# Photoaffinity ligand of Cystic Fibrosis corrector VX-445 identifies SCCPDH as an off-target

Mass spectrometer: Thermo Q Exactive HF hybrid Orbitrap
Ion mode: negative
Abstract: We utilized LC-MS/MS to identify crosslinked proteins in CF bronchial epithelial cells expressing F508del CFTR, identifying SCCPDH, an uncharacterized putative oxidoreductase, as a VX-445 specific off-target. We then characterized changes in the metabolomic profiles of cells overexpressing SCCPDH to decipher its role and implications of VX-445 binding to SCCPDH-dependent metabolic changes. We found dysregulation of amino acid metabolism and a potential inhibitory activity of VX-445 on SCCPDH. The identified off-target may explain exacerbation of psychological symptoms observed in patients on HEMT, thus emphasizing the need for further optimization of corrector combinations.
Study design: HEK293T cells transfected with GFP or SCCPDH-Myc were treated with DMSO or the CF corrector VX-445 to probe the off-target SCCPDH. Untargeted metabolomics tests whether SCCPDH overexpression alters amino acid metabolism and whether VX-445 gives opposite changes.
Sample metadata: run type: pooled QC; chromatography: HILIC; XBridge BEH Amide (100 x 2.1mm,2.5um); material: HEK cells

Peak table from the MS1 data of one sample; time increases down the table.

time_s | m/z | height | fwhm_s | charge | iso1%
1 | 232.764 | 2.0e5 | 1 | - | -
1 | 234.761 | 1.4e5 | 1 | - | -
1 | 230.766 | 1.3e5 | 1 | - | -
1 | 223.798 | 4.4e4 | 2 | - | -
1 | 98.907 | 1.3e5 | 3 | - | -
1 | 224.909 | 6.9e4 | 3 | - | -
1 | 100.905 | 6.6e4 | 3 | - | -
1 | 100.904 | 4.2e4 | 3 | - | -
2 | 307.856 | 6.0e4 | 3 | - | -
2 | 337.862 | 4.0e4 | 1 | - | -
2 | 163.928 | 3.1e4 | 4 | - | -
2 | 192.928 | 8.0e4 | 9 | - | -
2 | 358.846 | 2.8e4 | 9 | - | -
2 | 482.789 | 2.4e5 | 3 | 1 | 12
2 | 554.719 | 7.4e4 | 3 | - | -
2 | 328.827 | 5.7e4 | 3 | - | -
2 | 191.928 | 5.4e4 | 5 | - | -
2 | 145.941 | 4.7e4 | 5 | - | -
2 | 480.794 | 4.6e4 | 3 | - | -
2 | 628.720 | 4.3e4 | 3 | 1 | 31
2 | 384.846 | 2.9e4 | 7 | - | -
2 | 700.651 | 2.6e4 | 3 | - | -
2 | 326.830 | 1.9e5 | 3 | - | -
2 | 334.864 | 1.3e5 | 3 | - | -
2 | 486.766 | 1.1e5 | 7 | - | -
2 | 191.931 | 7.9e4 | 5 | - | -
2 | 335.862 | 7.4e4 | 3 | - | -
2 | 189.931 | 7.3e4 | 5 | - | -
2 | 308.864 | 6.4e4 | 3 | - | -
2 | 476.776 | 3.7e4 | 6 | - | -
2 | 586.691 | 3.6e4 | 5 | - | -
2 | 316.801 | 3.2e4 | 3 | - | -
2 | 408.789 | 2.7e4 | 3 | - | -
2 | 732.623 | 2.5e4 | 5 | 1 | 35
3 | 340.854 | 4.2e4 | 4 | - | -
3 | 324.835 | 2.9e4 | 3 | - | -
4 | 106.041 | 2.0e5 | 1 | - | -
8 | 106.041 | 2.2e5 | 1 | - | -
14 | 106.041 | 1.5e5 | 1 | - | -
16 | 106.041 | 1.7e5 | 2 | - | -
18 | 106.041 | 1.7e5 | 2 | - | -
22 | 106.041 | 6.5e4 | 1 | - | -
25 | 106.041 | 1.7e5 | 1 | - | -
27 | 160.841 | 1.4e5 | 58 | - | -
27 | 164.835 | 4.4e4 | 57 | - | -
31 | 106.041 | 1.7e5 | 2 | - | -
32 | 162.838 | 1.3e5 | 58 | - | -
35 | 106.041 | 1.0e5 | 1 | - | -
38 | 99.926 | 2.8e4 | 63 | - | -
43 | 117.928 | 3.2e4 | 69 | - | -
43 | 173.926 | 2.9e4 | 52 | - | -
45 | 106.041 | 1.2e5 | 3 | - | -
45 | 115.920 | 4.6e4 | 50 | - | -
47 | 116.928 | 2.4e5 | 36 | - | -
48 | 106.041 | 9.2e4 | 1 | - | -
50 | 106.040 | 1.4e5 | 1 | - | -
53 | 116.928 | 2.3e5 | 35 | - | -
55 | 106.041 | 8.8e4 | 2 | - | -
58 | 106.040 | 2.0e5 | 1 | - | -
58 | 83.025 | 2.9e4 | 1 | - | -
63 | 106.041 | 1.5e5 | 1 | - | -
65 | 106.041 | 2.0e5 | 1 | - | -
67 | 106.040 | 2.0e5 | 1 | - | -
68 | 106.041 | 1.2e5 | 1 | - | -
70 | 489.278 | 9.4e4 | 4 | 1 | 31
71 | 557.109 | 2.9e4 | 4 | - | -
71 | 485.069 | 1.5e5 | 3 | 1 | 16
71 | 403.066 | 7.7e4 | 3 | - | -
71 | 589.062 | 5.3e4 | 3 | 1 | 29
71 | 825.110 | 5.0e4 | 4 | - | -
71 | 603.115 | 3.5e4 | 4 | - | -
71 | 447.092 | 2.9e4 | 4 | - | -
72 | 729.180 | 2.5e5 | 4 | 1 | 61
72 | 507.122 | 1.8e5 | 4 | 1 | 38
72 | 596.228 | 6.8e4 | 4 | - | -
72 | 473.283 | 5.8e4 | 4 | 1 | 30
72 | 387.097 | 1.2e5 | 4 | - | -
72 | 567.089 | 4.8e4 | 4 | 1 | 32
72 | 583.120 | 4.1e4 | 4 | 1 | 50
72 | 732.178 | 5.4e4 | 4 | - | -
72 | 421.227 | 5.0e4 | 4 | - | -
72 | 806.198 | 4.3e4 | 4 | 1 | 52
72 | 331.044 | 3.9e4 | 3 | - | -
72 | 433.103 | 1.2e5 | 4 | 1 | 28
72 | 150.008 | 6.5e4 | 4 | - | -
72 | 463.096 | 5.4e4 | 4 | - | -
72 | 495.049 | 3.8e4 | 6 | - | -
72 | 92.022 | 2.9e4 | 4 | - | -
73 | 196.996 | 1.7e5 | 3 | - | -
73 | 553.251 | 6.2e4 | 5 | - | -
73 | 445.085 | 6.1e4 | 4 | - | -
73 | 330.046 | 4.9e4 | 3 | - | -
73 | 98.949 | 4.2e4 | 4 | - | -
73 | 151.006 | 3.6e4 | 4 | - | -
73 | 250.145 | 3.3e4 | 4 | - | -
73 | 293.180 | 2.1e5 | 3 | 1 | 17
73 | 803.199 | 2.0e5 | 4 | 1 | 57
73 | 359.084 | 1.4e5 | 4 | 1 | 22
73 | 493.070 | 1.4e5 | 5 | 1 | 31
73 | 167.019 | 8.4e4 | 4 | - | -
73 | 195.999 | 8.0e4 | 3 | - | -
73 | 479.214 | 6.6e4 | 6 | 1 | 23
73 | 376.056 | 4.9e4 | 4 | - | -
73 | 74.991 | 4.1e4 | 6 | - | -
73 | 613.113 | 4.0e4 | 4 | - | -
73 | 321.210 | 3.7e4 | 4 | - | -
73 | 388.097 | 3.4e4 | 4 | - | -
73 | 347.029 | 2.9e4 | 5 | - | -
73 | 499.004 | 2.8e4 | 7 | - | -
73 | 733.138 | 2.7e4 | 4 | - | -
73 | 445.012 | 2.7e4 | 5 | - | -
73 | 286.996 | 2.7e4 | 11 | - | -
73 | 413.005 | 2.6e4 | 7 | - | -
73 | 657.140 | 2.5e4 | 4 | - | -
73 | 345.032 | 2.5e5 | 5 | - | -
73 | 389.077 | 1.6e5 | 4 | - | -
73 | 435.082 | 1.3e5 | 4 | 1 | 27
73 | 877.218 | 1.2e5 | 5 | 1 | 83
73 | 509.101 | 7.1e4 | 4 | - | -
73 | 170.027 | 6.9e4 | 4 | - | -
73 | 523.062 | 6.2e4 | 6 | - | -
73 | 421.030 | 6.0e4 | 5 | - | -
73 | 450.060 | 5.4e4 | 6 | - | -
73 | 330.051 | 4.3e4 | 4 | - | -
73 | 655.070 | 4.2e4 | 4 | - | -
73 | 597.082 | 3.5e4 | 4 | - | -
73 | 553.036 | 3.1e4 | 7 | - | -
73 | 307.195 | 3.1e4 | 4 | - | -
73 | 571.047 | 2.9e4 | 3 | - | -
73 | 575.071 | 2.9e4 | 3 | - | -
73 | 150.012 | 2.7e4 | 4 | - | -
73 | 687.133 | 2.7e4 | 5 | - | -
73 | 413.025 | 2.5e4 | 6 | - | -
73 | 581.051 | 1.1e5 | 6 | 1 | 44
73 | 659.119 | 6.1e4 | 3 | 1 | 45
73 | 595.102 | 3.8e4 | 3 | - | -
73 | 316.074 | 3.6e4 | 5 | - | -
73 | 565.287 | 2.9e4 | 4 | - | -
73 | 579.069 | 2.7e4 | 3 | - | -
73 | 465.304 | 2.5e4 | 2 | - | -
74 | 507.031 | 1.5e5 | 10 | - | -
74 | 269.212 | 7.4e4 | 4 | - | -
74 | 337.206 | 4.1e4 | 3 | - | -
74 | 255.233 | 3.0e4 | 4 | - | -
74 | 627.288 | 2.9e4 | 5 | - | -
74 | 449.061 | 2.0e5 | 4 | - | -
74 | 285.065 | 1.8e5 | 4 | - | -
74 | 372.065 | 1.6e5 | 4 | 1 | 9
74 | 373.063 | 1.1e5 | 4 | - | -
74 | 357.014 | 9.9e4 | 10 | 1 | 24
74 | 879.217 | 7.2e4 | 4 | - | -
74 | 505.051 | 6.2e4 | 8 | 1 | 46
74 | 346.031 | 5.9e4 | 4 | - | -
74 | 539.094 | 4.0e4 | 5 | - | -
74 | 390.076 | 4.0e4 | 4 | - | -
74 | 155.143 | 3.8e4 | 4 | - | -
74 | 479.017 | 3.4e4 | 10 | - | -
74 | 391.074 | 3.3e4 | 3 | - | -
74 | 656.070 | 3.3e4 | 4 | - | -
74 | 593.282 | 2.6e4 | 5 | - | -
74 | 437.079 | 2.6e4 | 3 | - | -
74 | 323.172 | 2.5e4 | 3 | - | -
74 | 431.032 | 1.0e5 | 10 | - | -
74 | 585.100 | 7.4e4 | 4 | 1 | 44
74 | 299.259 | 7.2e4 | 4 | - | -
74 | 279.164 | 5.9e4 | 4 | - | -
74 | 435.008 | 4.8e4 | 12 | - | -
74 | 247.044 | 3.9e4 | 3 | - | -
74 | 501.052 | 3.8e4 | 3 | - | -
74 | 299.044 | 1.7e5 | 4 | - | -
74 | 298.051 | 9.0e4 | 4 | 1 | 30
74 | 226.007 | 6.9e4 | 9 | - | -
74 | 465.074 | 4.8e4 | 4 | - | -
74 | 227.004 | 4.2e4 | 5 | - | -
74 | 249.150 | 4.0e4 | 4 | - | -
74 | 207.139 | 3.8e4 | 3 | - | -
74 | 283.264 | 3.2e4 | 4 | - | -
74 | 311.223 | 3.1e4 | 4 | - | -
74 | 528.070 | 3.1e4 | 4 | - | -
74 | 136.862 | 2.6e4 | 11 | - | -
75 | 511.080 | 1.1e5 | 4 | 1 | 43
75 | 951.237 | 5.4e4 | 6 | 1 | 94
75 | 509.027 | 5.0e4 | 9 | - | -
75 | 293.050 | 3.6e4 | 3 | - | -
75 | 880.216 | 3.3e4 | 5 | 1 | 50
75 | 283.192 | 3.2e4 | 5 | - | -
75 | 96.960 | 3.1e4 | 4 | - | -
75 | 563.016 | 2.7e4 | 10 | - | -
75 | 418.996 | 2.7e4 | 21 | - | -
75 | 252.994 | 2.6e4 | 2 | - | -
75 | 298.047 | 2.5e5 | 4 | 1 | 11
75 | 361.063 | 1.2e5 | 4 | - | -
75 | 309.175 | 8.8e4 | 4 | - | -
75 | 509.010 | 5.0e4 | 7 | - | -
75 | 255.197 | 3.8e4 | 4 | - | -
75 | 317.054 | 3.3e4 | 4 | - | -
75 | 227.165 | 2.6e4 | 3 | - | -
75 | 417.211 | 8.7e4 | 4 | - | -
75 | 313.239 | 6.2e4 | 4 | - | -
75 | 353.200 | 6.2e4 | 4 | - | -
75 | 497.028 | 6.0e4 | 6 | 1 | 41
75 | 508.031 | 5.9e4 | 8 | - | -
75 | 295.068 | 3.6e4 | 4 | - | -
75 | 313.176 | 3.3e4 | 4 | - | -
75 | 524.063 | 2.8e4 | 4 | - | -
75 | 340.203 | 2.2e5 | 4 | - | -
75 | 271.228 | 1.2e5 | 4 | - | -
75 | 449.043 | 1.1e5 | 7 | 1 | 39
75 | 293.176 | 8.9e4 | 4 | 1 | 26
75 | 451.023 | 7.5e4 | 11 | - | -
75 | 391.056 | 7.4e4 | 4 | - | -
75 | 199.805 | 7.2e4 | 7 | - | -
75 | 341.196 | 5.8e4 | 5 | - | -
75 | 283.080 | 5.4e4 | 3 | - | -
75 | 316.057 | 5.3e4 | 3 | - | -
75 | 255.822 | 4.7e4 | 6 | - | -
75 | 257.819 | 4.5e4 | 5 | - | -
75 | 434.011 | 4.5e4 | 11 | - | -
75 | 464.222 | 4.3e4 | 6 | - | -
75 | 423.187 | 3.9e4 | 9 | - | -
75 | 505.266 | 3.9e4 | 6 | - | -
75 | 282.995 | 3.4e4 | 6 | - | -
75 | 447.187 | 3.3e4 | 11 | - | -
75 | 269.176 | 3.3e4 | 4 | - | -
75 | 451.219 | 3.3e4 | 7 | - | -
75 | 230.986 | 3.0e4 | 4 | - | -
75 | 376.024 | 2.9e4 | 6 | - | -
75 | 525.041 | 2.8e4 | 9 | - | -
75 | 507.245 | 2.6e4 | 8 | - | -
76 | 391.161 | 7.9e4 | 6 | - | -
76 | 521.261 | 7.5e4 | 6 | 1 | 25
76 | 435.224 | 5.0e4 | 6 | - | -
76 | 491.214 | 4.2e4 | 7 | - | -
76 | 453.019 | 3.4e4 | 18 | - | -
76 | 209.154 | 3.1e4 | 4 | - | -
76 | 505.230 | 2.9e4 | 7 | - | -
76 | 519.245 | 2.9e4 | 8 | - | -
76 | 477.198 | 2.5e4 | 6 | - | -
76 | 435.187 | 1.8e5 | 5 | 1 | 20
76 | 427.033 | 4.6e4 | 5 | - | -
76 | 418.214 | 3.3e4 | 4 | - | -
76 | 515.015 | 3.2e4 | 19 | - | -
76 | 433.030 | 3.2e4 | 7 | - | -
76 | 243.196 | 3.0e4 | 3 | - | -
76 | 397.226 | 2.8e4 | 3 | - | -
76 | 493.266 | 2.8e4 | 7 | - | -
76 | 565.251 | 2.5e4 | 6 | - | -
76 | 463.219 | 1.6e5 | 5 | - | -
76 | 537.256 | 1.2e5 | 6 | 1 | 28
76 | 253.144 | 6.8e4 | 4 | - | -
76 | 213.149 | 6.8e4 | 4 | - | -
76 | 168.030 | 4.7e4 | 3 | - | -
76 | 465.198 | 4.3e4 | 6 | - | -
76 | 152.035 | 4.1e4 | 4 | - | -
76 | 438.061 | 3.8e4 | 3 | - | -
76 | 168.999 | 3.2e4 | 4 | - | -
76 | 433.172 | 2.6e4 | 3 | - | -
76 | 134.894 | 2.5e4 | 3 | - | -
77 | 197.807 | 1.5e5 | 6 | - | -
77 | 447.224 | 8.6e4 | 5 | 1 | 31
77 | 509.224 | 7.1e4 | 5 | - | -
77 | 241.144 | 6.2e4 | 5 | - | -
77 | 167.836 | 5.0e4 | 8 | - | -
77 | 611.293 | 5.0e4 | 5 | - | -
77 | 451.182 | 3.9e4 | 6 | - | -
77 | 475.219 | 3.8e4 | 6 | - | -
77 | 193.086 | 3.0e4 | 6 | - | -
77 | 244.985 | 2.8e4 | 5 | - | -
77 | 270.171 | 2.5e4 | 3 | - | -
77 | 271.013 | 2.5e4 | 4 | - | -
77 | 285.207 | 7.8e4 | 5 | - | -
77 | 389.182 | 6.7e4 | 7 | - | -
77 | 403.197 | 5.9e4 | 9 | - | -
77 | 239.092 | 5.1e4 | 6 | - | -
77 | 377.145 | 4.7e4 | 6 | - | -
77 | 144.923 | 4.6e4 | 63 | - | -
77 | 595.298 | 3.8e4 | 6 | - | -
77 | 525.255 | 3.7e4 | 3 | - | -
77 | 199.133 | 3.4e4 | 5 | - | -
77 | 403.161 | 3.0e4 | 7 | - | -
77 | 549.256 | 2.9e4 | 6 | - | -
77 | 535.240 | 2.6e4 | 5 | - | -
77 | 345.119 | 2.5e4 | 3 | - | -
77 | 100.933 | 1.4e5 | 57 | - | -
77 | 437.061 | 1.3e5 | 4 | - | -
77 | 454.052 | 4.0e4 | 5 | - | -
77 | 433.208 | 3.8e4 | 6 | - | -
77 | 315.137 | 3.4e4 | 3 | - | -
77 | 449.023 | 2.8e4 | 15 | - | -
77 | 255.160 | 2.7e4 | 3 | - | -
77 | 439.058 | 2.7e4 | 3 | - | -
77 | 229.181 | 2.7e4 | 4 | - | -
77 | 281.005 | 2.5e4 | 2 | - | -
77 | 375.166 | 6.0e4 | 11 | - | -
77 | 373.187 | 5.6e4 | 8 | - | -
77 | 509.260 | 4.5e4 | 5 | - | -
77 | 315.181 | 4.0e4 | 4 | - | -
77 | 167.107 | 3.5e4 | 6 | - | -
77 | 431.192 | 2.8e4 | 9 | - | -
77 | 265.011 | 2.6e4 | 11 | - | -
77 | 150.988 | 2.5e4 | 7 | - | -
77 | 174.998 | 2.5e4 | 11 | - | -
78 | 195.810 | 1.1e5 | 7 | - | -
78 | 215.165 | 7.8e4 | 4 | - | -
78 | 151.039 | 7.0e4 | 4 | - | -
78 | 431.229 | 4.9e4 | 6 | - | -
78 | 335.135 | 4.6e4 | 4 | - | -
78 | 169.833 | 4.5e4 | 7 | - | -
78 | 347.011 | 4.0e4 | 6 | - | -
78 | 271.192 | 3.6e4 | 4 | - | -
78 | 349.150 | 3.0e4 | 6 | - | -
78 | 461.203 | 3.0e4 | 8 | - | -
78 | 343.213 | 2.8e4 | 4 | - | -
78 | 243.160 | 1.2e5 | 4 | - | -
78 | 211.097 | 8.2e4 | 7 | - | -
78 | 185.118 | 5.1e4 | 4 | - | -
78 | 243.124 | 4.8e4 | 13 | - | -
78 | 194.988 | 3.8e4 | 14 | - | -
78 | 359.171 | 3.7e4 | 12 | - | -
78 | 432.032 | 3.2e4 | 8 | - | -
78 | 417.017 | 2.8e4 | 11 | - | -
78 | 197.118 | 2.7e4 | 2 | - | -
78 | 413.005 | 2.6e4 | 12 | - | -
78 | 93.009 | 7.4e4 | 4 | - | -
78 | 477.234 | 5.4e4 | 8 | - | -
78 | 449.203 | 4.4e4 | 7 | - | -
78 | 257.176 | 3.9e4 | 4 | - | -
78 | 188.986 | 3.2e4 | 4 | - | -
78 | 419.229 | 2.5e4 | 5 | - | -
78 | 285.171 | 2.5e4 | 5 | - | -
78 | 183.004 | 1.5e5 | 3 | - | -
78 | 219.030 | 1.2e5 | 4 | - | -
78 | 224.031 | 1.0e5 | 11 | - | -
78 | 242.042 | 3.8e4 | 3 | - | -
78 | 323.169 | 3.7e4 | 3 | - | -
78 | 440.998 | 3.2e4 | 12 | - | -
78 | 417.177 | 2.9e4 | 7 | - | -
78 | 303.007 | 2.9e4 | 14 | - | -
78 | 581.026 | 2.7e4 | 8 | - | -
79 | 225.025 | 1.9e5 | 10 | - | -
79 | 377.004 | 1.4e5 | 6 | - | -
79 | 211.046 | 6.6e4 | 4 | - | -
79 | 113.060 | 6.0e4 | 9 | - | -
79 | 283.111 | 5.6e4 | 3 | - | -
79 | 270.208 | 5.6e4 | 4 | - | -
79 | 183.102 | 3.7e4 | 5 | - | -
79 | 309.153 | 3.6e4 | 4 | - | -
79 | 437.203 | 3.2e4 | 9 | - | -
79 | 335.014 | 2.7e4 | 17 | - | -
79 | 139.076 | 2.6e4 | 7 | - | -
79 | 380.999 | 2.6e4 | 2 | - | -
79 | 289.041 | 2.6e4 | 3 | - | -
79 | 121.029 | 2.4e5 | 3 | 1 | 11
79 | 358.993 | 1.1e5 | 6 | - | -
79 | 99.045 | 1.0e5 | 9 | - | -
79 | 215.092 | 9.1e4 | 5 | - | -
79 | 229.144 | 8.4e4 | 5 | - | -
79 | 243.036 | 6.3e4 | 3 | - | -
79 | 347.135 | 5.6e4 | 5 | - | -
79 | 288.044 | 4.3e4 | 4 | - | -
79 | 201.149 | 3.8e4 | 5 | - | -
79 | 405.177 | 3.5e4 | 9 | - | -
79 | 226.987 | 3.0e4 | 6 | - | -
79 | 111.044 | 2.9e4 | 9 | - | -
79 | 473.005 | 2.8e4 | 16 | - | -
79 | 291.145 | 2.7e4 | 4 | - | -
79 | 285.134 | 2.7e4 | 11 | - | -
79 | 343.176 | 2.6e4 | 2 | - | -
79 | 171.102 | 2.2e5 | 7 | 1 | 10
79 | 363.043 | 1.4e5 | 4 | - | -
79 | 301.006 | 1.4e5 | 8 | - | -
79 | 317.037 | 1.1e5 | 4 | - | -
79 | 361.151 | 6.6e4 | 6 | - | -
79 | 434.991 | 6.2e4 | 7 | - | -
79 | 135.044 | 5.7e4 | 4 | - | -
79 | 302.023 | 4.1e4 | 5 | - | -
79 | 579.028 | 3.6e4 | 8 | - | -
79 | 301.166 | 2.9e4 | 8 | - | -
79 | 373.150 | 2.7e4 | 6 | - | -
79 | 423.009 | 1.1e5 | 6 | 1 | 20
79 | 187.007 | 9.0e4 | 4 | - | -
79 | 391.001 | 4.8e4 | 17 | - | -
79 | 144.045 | 4.2e4 | 3 | - | -
79 | 333.119 | 4.2e4 | 5 | - | -
79 | 379.001 | 3.9e4 | 8 | - | -
79 | 319.140 | 3.9e4 | 7 | - | -
79 | 378.003 | 3.6e4 | 4 | - | -
79 | 152.001 | 3.2e4 | 3 | - | -
79 | 153.091 | 3.1e4 | 7 | - | -
79 | 483.009 | 3.0e4 | 20 | - | -
79 | 331.002 | 2.8e4 | 4 | - | -
79 | 321.119 | 2.7e4 | 4 | - | -
79 | 537.018 | 2.6e4 | 19 | - | -
79 | 268.986 | 2.6e4 | 14 | - | -
79 | 303.002 | 2.5e4 | 3 | - | -
80 | 215.129 | 9.9e4 | 5 | - | -
80 | 355.011 | 6.4e4 | 4 | - | -
80 | 213.113 | 4.8e4 | 5 | - | -
80 | 447.027 | 3.5e4 | 16 | - | -
80 | 545.026 | 3.0e4 | 12 | - | -
